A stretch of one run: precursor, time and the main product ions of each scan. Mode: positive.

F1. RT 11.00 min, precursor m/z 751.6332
732.4973,999; 430.1154,829; 669.3937,788; 735.3089,761; 733.4360,669; 734.2419,640; 706.2189,535; 734.6395,517; 735.0549,485; 709.3048,454; 580.1477,391; 734.4986,386; 661.2427,355; 710.4222,352

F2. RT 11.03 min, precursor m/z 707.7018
689.0943,999; 624.4608,760; 626.0494,752; 676.2216,715; 622.2264,708; 668.0573,683; 563.1469,673; 645.1175,665; 403.0216,598; 439.9594,588; 670.2441,559; 407.7448,509; 587.0977,482; 653.3663,448

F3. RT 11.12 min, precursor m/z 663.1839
549.1605,999; 335.9888,680; 449.0036,288; 550.1568,219; 336.9721,175; 543.2719,93; 353.9746,80; 449.9828,77; 523.3405,67; 217.9943,61; 551.1326,42; 544.2236,37; 235.9242,34; 607.3270,33

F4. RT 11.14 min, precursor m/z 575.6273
455.1584,999; 495.1078,638; 496.1377,305; 456.0275,211; 559.1182,200; 200.9598,146; 558.7104,145; 327.0844,141; 334.0222,135; 448.1158,118; 241.8967,117; 325.0530,115; 273.9289,115; 487.0216,109

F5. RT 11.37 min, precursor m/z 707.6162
587.3036,999; 369.2253,160; 611.3981,140; 409.2163,139; 588.2496,134; 635.4651,122; 690.4318,115; 551.2699,80; 566.4575,73; 383.1662,72; 408.0532,72; 612.4026,68; 366.9601,60; 611.5916,59

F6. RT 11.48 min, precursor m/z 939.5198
481.1049,999; 408.0925,337; 482.1186,209; 409.1894,48; 554.1589,45; 406.2089,41; 354.9791,34; 597.9280,32; 625.2091,29; 466.1054,28; 895.9929,27; 674.4907,27; 551.2092,26; 408.9360,25

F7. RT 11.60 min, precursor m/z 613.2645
597.1838,999; 593.1370,517; 594.3053,445; 567.2341,438; 578.4231,427; 455.3352,426; 596.8223,416; 421.1352,374; 468.1082,367; 339.0894,357; 533.2723,353; 313.0722,344; 398.8659,331; 597.3227,325

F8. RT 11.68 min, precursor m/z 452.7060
312.2192,999; 313.2136,212; 310.2974,114; 172.1510,74; 184.1082,54; 311.2165,24

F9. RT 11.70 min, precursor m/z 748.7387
510.0570,999; 511.0289,382; 462.0189,146; 591.4307,135; 592.4427,93; 353.0482,90; 700.3726,87; 271.7889,81; 463.0026,64; 731.2704,45; 435.9456,44; 512.0845,44; 631.3630,42; 674.2610,41

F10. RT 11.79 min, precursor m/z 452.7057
312.2253,999; 313.2039,167; 310.2117,110; 172.1572,50; 184.0752,39; 311.2718,21

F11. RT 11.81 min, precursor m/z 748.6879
510.0885,999; 730.4579,472; 591.4312,343; 511.0740,309; 731.4425,282; 729.4182,275; 570.3031,260; 557.2413,250; 667.2546,249; 552.2721,241; 674.4825,229; 406.9347,214; 637.3971,213; 493.2398,195

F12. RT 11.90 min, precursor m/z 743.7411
463.0751,999; 464.0564,337; 354.9810,122; 601.3826,102; 486.1638,100; 727.6474,90; 487.1280,78; 264.8661,72; 330.8344,72; 660.9635,71; 699.3970,69; 651.3498,69; 359.9907,67; 603.4225,66

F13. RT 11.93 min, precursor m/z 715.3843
575.4683,999; 696.3339,315; 633.1647,298; 697.2718,289; 597.1639,258; 432.9978,250; 713.2374,216; 576.4191,202; 668.9069,181; 507.1783,181; 713.4240,162; 574.9443,160; 689.6156,155; 660.3659,154

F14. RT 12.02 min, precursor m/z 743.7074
463.1184,999; 464.0482,472; 696.3771,111; 603.4667,96; 725.5239,94; 601.3421,91; 683.5551,82; 724.2845,80; 489.1371,70; 633.2720,67; 724.5234,65; 663.0715,64; 446.9980,61; 573.4084,61

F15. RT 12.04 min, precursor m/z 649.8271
566.9230,999; 568.8846,695; 534.2753,632; 633.3035,632; 567.2224,586; 479.1467,574; 648.3091,563; 632.4232,552; 499.0982,536; 551.3456,510; 539.1155,508; 263.0217,475; 351.0476,423; 220.8968,397

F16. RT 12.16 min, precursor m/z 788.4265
614.3691,999; 531.1943,682; 490.1365,656; 617.4981,525; 489.0909,518; 613.3108,485; 529.1494,479; 615.4642,478; 770.4658,454; 771.5389,446; 530.1069,425; 768.4845,355; 530.2781,352; 332.9285,332

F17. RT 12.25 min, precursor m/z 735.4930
655.2274,999; 716.3314,617; 733.4323,455; 654.3844,445; 503.2408,434; 692.4113,408; 699.1716,407; 656.2717,377; 717.5566,368; 717.3712,357; 556.3973,352; 652.7548,320; 653.9426,301; 588.8298,299

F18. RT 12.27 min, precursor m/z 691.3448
549.3533,999; 550.2704,186; 551.3712,185; 563.1344,135; 550.5259,121; 577.2953,116; 406.0999,111; 391.0049,105; 350.8770,84; 349.8721,80; 410.0336,79; 588.3508,78; 569.5221,77; 657.2497,73

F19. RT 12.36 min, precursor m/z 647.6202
611.1802,999; 630.3065,939; 393.0359,851; 629.3923,831; 565.3859,830; 453.2959,787; 475.1738,744; 371.0224,717; 607.2357,686; 474.2092,671; 534.8659,655; 278.0530,618; 488.9955,612; 441.0171,601

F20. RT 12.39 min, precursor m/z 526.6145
283.1033,999; 270.1556,691; 284.1042,248; 271.1315,164; 255.0756,117; 285.1223,115; 298.1704,110; 356.7720,99; 256.1166,89; 172.9592,86; 212.9957,84; 362.0535,72; 312.9595,68; 379.0841,64

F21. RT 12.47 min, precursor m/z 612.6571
595.2911,999; 257.1031,698; 211.2094,639; 213.2377,602; 390.9905,542; 593.3096,526; 256.7154,490; 358.9847,455; 411.0532,453; 344.0220,444; 530.9673,439; 481.2946,437; 383.0531,415; 308.1301,392

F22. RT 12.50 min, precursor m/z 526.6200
270.0450,999; 283.1147,947; 270.2247,573; 509.2689,511; 299.0142,486; 288.0527,400; 234.7720,372; 340.8974,323; 212.8970,311; 508.8601,301; 496.1790,277; 489.1155,270; 274.1470,253; 326.9595,240

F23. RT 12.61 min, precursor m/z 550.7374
294.1003,999; 532.3625,150; 300.2464,139; 295.2079,138; 470.1183,88; 466.3656,74; 347.8660,73; 466.9517,64; 238.0395,55; 313.2214,51; 514.4606,49; 277.9599,48; 453.2403,46; 499.9910,43

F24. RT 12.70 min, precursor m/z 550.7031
477.0869,999; 478.1216,498; 294.1473,315; 479.1082,304; 505.0220,151; 466.8499,97; 377.1467,87; 504.2015,84; 398.0847,75; 492.1462,70; 295.0707,69; 445.2403,64; 316.3030,62; 392.9280,62

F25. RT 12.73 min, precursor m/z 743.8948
463.0883,999; 464.0593,244; 727.4465,125; 461.1345,76; 355.0350,71; 601.4822,49; 726.4562,36; 724.4819,34; 411.2138,30; 461.9875,30; 465.0129,26; 465.2398,26; 725.4197,25; 728.4561,24

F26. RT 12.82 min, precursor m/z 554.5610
311.1280,999; 298.1313,953; 270.1644,845; 283.1285,653; 312.1544,281; 299.1712,153; 271.1513,79; 477.3976,67; 536.3250,64; 272.1985,43; 468.8204,42; 230.9276,41; 284.2556,41; 449.0721,41

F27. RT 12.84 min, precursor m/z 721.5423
397.0844,999; 378.1579,212; 397.9771,133; 704.5663,99; 561.4136,79; 703.5903,76; 437.1374,74; 611.3032,57; 640.1321,54; 663.4540,53; 601.4902,49; 669.3359,47; 635.1782,46; 639.3723,45

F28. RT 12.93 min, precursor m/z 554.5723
270.1084,999; 283.2006,508; 311.1521,500; 473.0097,378; 298.0135,375; 535.4518,324; 299.2374,318; 296.0926,295; 537.2333,264; 352.9907,249; 411.2406,244; 516.0530,219; 538.1156,196; 509.0484,186

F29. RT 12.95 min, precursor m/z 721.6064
397.0605,999; 398.0518,537; 549.1664,260; 593.3969,241; 362.9301,226; 543.6795,224; 682.4905,194; 708.6209,190; 703.2753,161; 563.3696,151; 638.3510,147; 494.1778,146; 640.1619,145; 300.0228,145

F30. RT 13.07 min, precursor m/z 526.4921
270.1459,999; 271.1406,342; 300.0685,174; 508.3535,72; 384.2721,70; 283.0864,70; 282.0180,65; 509.4840,48; 481.0843,46; 195.0531,36; 467.1160,33; 286.1156,33; 302.0536,33; 493.2406,30

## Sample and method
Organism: Fungi
Mass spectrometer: amaZon X
Preparation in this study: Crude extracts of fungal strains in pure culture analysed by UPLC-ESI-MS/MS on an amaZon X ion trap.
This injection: setting: root endosphere isolate; method: UPLC-ESI-MS/MS, amaZon X; material: crude extract of pure fungal culture
Dataset: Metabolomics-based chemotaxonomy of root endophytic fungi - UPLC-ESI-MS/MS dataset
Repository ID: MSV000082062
